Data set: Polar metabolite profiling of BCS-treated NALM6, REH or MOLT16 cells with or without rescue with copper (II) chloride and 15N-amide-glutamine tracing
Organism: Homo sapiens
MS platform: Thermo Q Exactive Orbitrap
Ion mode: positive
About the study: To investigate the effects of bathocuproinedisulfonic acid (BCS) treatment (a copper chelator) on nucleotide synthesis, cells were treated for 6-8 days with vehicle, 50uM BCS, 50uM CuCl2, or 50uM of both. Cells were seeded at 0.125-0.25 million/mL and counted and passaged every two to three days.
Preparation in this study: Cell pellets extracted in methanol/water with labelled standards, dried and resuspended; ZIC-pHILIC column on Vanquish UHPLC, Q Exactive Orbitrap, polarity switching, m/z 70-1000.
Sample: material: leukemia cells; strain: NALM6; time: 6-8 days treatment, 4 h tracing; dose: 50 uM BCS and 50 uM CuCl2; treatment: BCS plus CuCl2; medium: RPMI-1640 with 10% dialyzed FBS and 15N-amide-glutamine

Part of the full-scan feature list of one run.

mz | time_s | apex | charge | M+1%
87.092 | 372 | 9.3e5 | - | -
128.118 | 372 | 9.2e5 | - | -
102.055 | 375 | 8.6e6 | - | -
150.058 | 376 | 7.1e6 | 1 | 6
138.049 | 376 | 4.8e6 | - | -
133.032 | 376 | 2.7e6 | 1 | 7
203.103 | 376 | 1.9e6 | 1 | 9
156.072 | 377 | 1.4e7 | - | -
90.055 | 377 | 1.6e6 | 1 | 4
124.087 | 382 | 8.9e6 | 1 | 7
85.076 | 382 | 3.0e6 | - | -
98.071 | 382 | 2.2e6 | - | -
102.055 | 383 | 1.0e7 | 1 | 4
171.149 | 383 | 2.7e6 | - | -
222.097 | 383 | 1.2e6 | - | -
337.030 | 386 | 1.6e6 | - | -
149.023 | 388 | 1.1e6 | - | -
141.066 | 392 | 2.6e6 | - | -
159.077 | 392 | 2.1e6 | 1 | 6
85.076 | 395 | 2.3e6 | - | -
124.087 | 404 | 6.6e6 | 1 | 7
85.076 | 405 | 2.6e6 | - | -
98.071 | 405 | 2.6e6 | - | -
418.960 | 410 | 3.2e6 | 1 | 15
814.930 | 410 | 2.5e6 | 1 | 35
140.082 | 411 | 1.1e6 | - | -
137.082 | 411 | 9.7e5 | 1 | 6
97.076 | 413 | 1.7e6 | - | -
111.092 | 413 | 1.5e6 | - | -
112.087 | 413 | 1.4e6 | - | -
101.071 | 413 | 1.2e6 | - | -
87.092 | 413 | 9.1e5 | - | -
73.076 | 413 | 8.2e5 | - | -
120.066 | 419 | 1.2e7 | - | -
118.086 | 419 | 2.0e6 | - | -
124.100 | 419 | 1.8e6 | - | -
120.066 | 425 | 1.9e7 | 1 | 5
118.086 | 425 | 3.2e6 | - | -
124.100 | 425 | 2.8e6 | - | -
158.154 | 425 | 1.7e6 | 1 | 8
197.001 | 425 | 9.9e5 | 1 | 6
124.087 | 435 | 5.0e6 | - | -
85.076 | 436 | 4.7e6 | - | -
98.071 | 436 | 3.4e6 | - | -
87.092 | 436 | 1.0e6 | - | -
116.071 | 438 | 1.0e8 | 1 | 5
122.084 | 438 | 1.3e7 | - | -
157.061 | 438 | 3.4e6 | 1 | 6
70.065 | 438 | 2.5e6 | 1 | 6
139.050 | 438 | 1.7e6 | 1 | 6
117.068 | 438 | 8.6e5 | - | -
275.086 | 439 | 2.3e6 | 1 | 13
257.076 | 439 | 1.1e6 | 1 | 10
192.051 | 439 | 9.3e5 | 1 | 8
98.071 | 445 | 2.4e6 | - | -
85.076 | 447 | 6.4e6 | - | -
126.103 | 447 | 1.2e6 | - | -
128.118 | 447 | 1.2e6 | - | -
378.138 | 448 | 3.7e6 | 1 | 16
247.092 | 448 | 1.1e6 | 1 | 9
87.092 | 450 | 9.5e5 | - | -
263.075 | 451 | 2.3e7 | 1 | 11
182.081 | 451 | 7.3e6 | 1 | 11
245.065 | 451 | 7.1e6 | 1 | 11
145.100 | 451 | 2.5e6 | - | -
174.085 | 451 | 2.2e6 | - | -
136.076 | 451 | 2.2e6 | 1 | 8
165.055 | 451 | 1.9e6 | 1 | 8
285.057 | 451 | 1.8e6 | 1 | 11
115.039 | 451 | 1.2e6 | - | -
74.096 | 451 | 1.1e6 | - | -
454.176 | 451 | 1.1e6 | - | -
130.068 | 451 | 9.1e5 | - | -
192.109 | 453 | 1.1e7 | - | -
98.071 | 457 | 3.9e6 | - | -
189.087 | 457 | 2.9e6 | 1 | 9
126.103 | 457 | 1.2e6 | - | -
171.077 | 457 | 8.9e5 | 1 | 8
85.076 | 462 | 5.9e6 | 1 | 5
87.092 | 462 | 9.5e5 | - | -
101.071 | 462 | 9.0e5 | - | -
162.113 | 463 | 2.8e6 | 1 | 8
122.081 | 463 | 1.0e6 | - | -
137.082 | 466 | 1.2e6 | - | -
124.087 | 468 | 2.5e7 | 1 | 6
418.960 | 468 | 1.2e6 | 1 | 16
814.930 | 468 | 9.4e5 | 1 | 31
185.092 | 469 | 1.2e6 | 1 | 7
112.087 | 471 | 2.9e6 | - | -
97.076 | 471 | 2.8e6 | - | -
122.084 | 471 | 2.5e6 | - | -
111.092 | 471 | 1.9e6 | - | -
140.082 | 471 | 1.7e6 | - | -
122.081 | 471 | 1.7e6 | - | -
83.060 | 471 | 1.5e6 | - | -
73.076 | 471 | 1.4e6 | - | -
74.097 | 471 | 1.4e6 | - | -
137.082 | 471 | 1.4e6 | - | -
87.092 | 471 | 1.3e6 | - | -
117.074 | 471 | 1.2e6 | - | -
110.071 | 471 | 1.1e6 | - | -
102.066 | 471 | 1.0e6 | - | -
151.098 | 471 | 9.8e5 | - | -
136.087 | 471 | 8.6e5 | - | -
113.071 | 471 | 8.4e5 | - | -
102.055 | 472 | 1.9e6 | 1 | 3
118.086 | 472 | 1.6e6 | - | -
124.087 | 477 | 1.6e7 | - | -
120.066 | 483 | 5.9e6 | - | -
208.045 | 483 | 1.5e6 | - | -
230.027 | 484 | 2.4e6 | 1 | 7
250.104 | 484 | 1.6e6 | 1 | 8
166.053 | 488 | 5.0e6 | 1 | 5
225.048 | 490 | 1.0e6 | 1 | 7
203.067 | 493 | 3.9e7 | 1 | 8
185.056 | 493 | 1.6e7 | 1 | 8
167.045 | 493 | 7.9e6 | 1 | 8
137.035 | 493 | 7.3e6 | 1 | 6
155.045 | 493 | 2.1e6 | - | -
178.071 | 497 | 3.2e6 | 1 | 5
247.057 | 497 | 1.2e6 | 1 | 6
187.072 | 497 | 1.2e6 | 1 | 7
139.050 | 497 | 9.2e5 | - | -
166.053 | 497 | 9.1e5 | - | -
121.040 | 497 | 8.6e5 | - | -
98.071 | 499 | 6.0e6 | 1 | 4
120.066 | 500 | 4.5e6 | - | -
102.055 | 500 | 2.5e6 | 1 | 4
323.011 | 500 | 2.5e6 | 1 | 6
116.071 | 500 | 2.2e6 | - | -
83.060 | 500 | 9.0e5 | - | -
192.051 | 502 | 3.0e7 | 1 | 7
217.082 | 502 | 2.0e6 | 1 | 8
74.096 | 502 | 1.4e6 | - | -
202.035 | 508 | 4.0e6 | 1 | 7
247.092 | 512 | 1.3e6 | 1 | 9
140.082 | 512 | 1.0e6 | - | -
137.082 | 512 | 9.1e5 | - | -
116.071 | 514 | 3.6e6 | - | -
98.071 | 514 | 2.9e6 | - | -
257.076 | 514 | 2.2e6 | 1 | 11
97.076 | 514 | 1.9e6 | - | -
112.087 | 514 | 1.8e6 | - | -
101.071 | 514 | 1.5e6 | - | -
111.092 | 514 | 1.2e6 | - | -
201.087 | 514 | 1.1e6 | - | -
219.097 | 515 | 4.7e6 | 1 | 8
230.027 | 515 | 3.2e6 | - | -
250.091 | 515 | 1.3e6 | 1 | 8
263.086 | 515 | 1.1e6 | 1 | 8
293.097 | 515 | 9.6e5 | 1 | 9
294.081 | 515 | 8.4e5 | - | -
232.042 | 517 | 1.6e6 | 1 | 7
147.029 | 517 | 8.7e5 | - | -
120.066 | 518 | 2.1e7 | 1 | 4
125.076 | 518 | 5.8e6 | - | -
102.055 | 518 | 4.8e6 | - | -
165.087 | 518 | 2.5e6 | 1 | 5
208.045 | 518 | 2.1e6 | - | -
74.060 | 518 | 1.7e6 | - | -
190.035 | 518 | 1.5e6 | - | -
148.061 | 518 | 1.3e6 | - | -
338.049 | 518 | 1.1e6 | - | -
194.066 | 518 | 1.1e6 | - | -
340.045 | 518 | 9.2e5 | - | -
212.095 | 520 | 6.5e6 | 1 | 7
713.063 | 520 | 3.5e6 | 1 | 6
133.069 | 520 | 3.2e6 | - | -
174.040 | 520 | 2.9e6 | 1 | 7
711.066 | 520 | 2.9e6 | 1 | 7
717.057 | 520 | 1.6e6 | - | -
709.069 | 520 | 1.3e6 | - | -
366.131 | 520 | 1.3e6 | 1 | 17
412.116 | 521 | 2.7e6 | 1 | 11
132.076 | 524 | 1.5e8 | 1 | 0
132.066 | 524 | 7.9e7 | 1 | 6
203.067 | 524 | 1.4e7 | 1 | 8
233.076 | 524 | 5.7e6 | 1 | 8
215.066 | 524 | 1.7e6 | 1 | 9
225.048 | 524 | 1.5e6 | 1 | 9
226.180 | 524 | 1.1e6 | 1 | 14
258.109 | 526 | 4.2e8 | 1 | 9
441.162 | 526 | 2.0e7 | 1 | 20
133.080 | 526 | 8.6e6 | 1 | 1
184.073 | 526 | 3.2e6 | 1 | 6
118.086 | 526 | 2.7e6 | 1 | 5
336.087 | 526 | 2.0e6 | - | -
133.074 | 526 | 2.0e6 | 1 | 6
362.082 | 526 | 1.4e6 | 1 | 14
284.105 | 526 | 9.0e5 | - | -
120.066 | 527 | 8.1e6 | - | -
124.087 | 527 | 7.0e6 | - | -
86.060 | 527 | 2.0e6 | - | -
102.055 | 527 | 1.9e6 | - | -
106.086 | 527 | 1.1e6 | - | -
132.071 | 529 | 1.1e6 | - | -
90.055 | 530 | 5.9e6 | 1 | 5
280.091 | 530 | 4.4e6 | 1 | 8
258.120 | 530 | 2.7e6 | - | -
130.063 | 530 | 1.1e6 | - | -
